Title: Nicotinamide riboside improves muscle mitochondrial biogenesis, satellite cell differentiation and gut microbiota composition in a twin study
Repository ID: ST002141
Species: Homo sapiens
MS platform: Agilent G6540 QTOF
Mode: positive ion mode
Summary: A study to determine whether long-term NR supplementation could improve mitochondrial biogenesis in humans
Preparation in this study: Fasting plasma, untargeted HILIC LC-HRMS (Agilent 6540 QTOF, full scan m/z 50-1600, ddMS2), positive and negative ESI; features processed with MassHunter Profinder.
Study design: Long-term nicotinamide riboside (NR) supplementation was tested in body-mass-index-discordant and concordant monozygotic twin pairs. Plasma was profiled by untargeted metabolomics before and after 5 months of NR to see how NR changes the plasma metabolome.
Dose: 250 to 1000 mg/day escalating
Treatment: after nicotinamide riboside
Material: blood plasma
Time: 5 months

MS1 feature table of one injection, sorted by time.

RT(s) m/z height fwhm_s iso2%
295 322.285 5.8e2 28 -
295 702.534 4.8e2 14 -
295 391.338 4.3e2 7 -
295 605.385 4.1e2 6 -
296 281.195 5.8e2 4 -
296 316.321 5.6e2 18 -
296 157.170 4.8e2 9 -
296 132.065 4.4e2 12 -
296 127.086 4.2e2 12 -
296 172.956 6.0e2 15 -
297 212.147 7.0e2 8 -
297 213.195 4.2e2 19 -
297 280.237 3.6e2 10 -
298 114.057 6.9e2 4 -
298 409.371 5.8e2 24 -
298 266.222 5.5e2 21 -
298 336.313 5.2e2 4 -
298 210.160 5.2e2 3 -
298 222.147 5.1e2 5 -
298 430.157 4.1e2 10 -
298 90.976 3.9e2 5 -
298 406.325 3.6e2 13 -
298 279.159 3.5e2 4 -
298 336.320 7.1e2 5 -
298 227.210 4.1e2 9 -
299 139.051 4.9e2 12 -
299 196.147 3.8e2 12 -
299 141.066 3.7e2 10 -
299 211.143 3.6e2 10 -
299 394.165 5.8e2 15 -
299 453.397 5.3e2 35 -
299 352.219 4.9e2 9 -
299 158.155 3.4e2 5 -
300 325.200 4.1e2 12 -
300 422.348 3.4e2 9 -
301 111.056 5.2e2 15 -
301 312.242 4.7e2 8 -
301 541.453 4.0e2 5 -
301 125.070 3.6e2 7 -
301 708.505 7.5e2 38 -
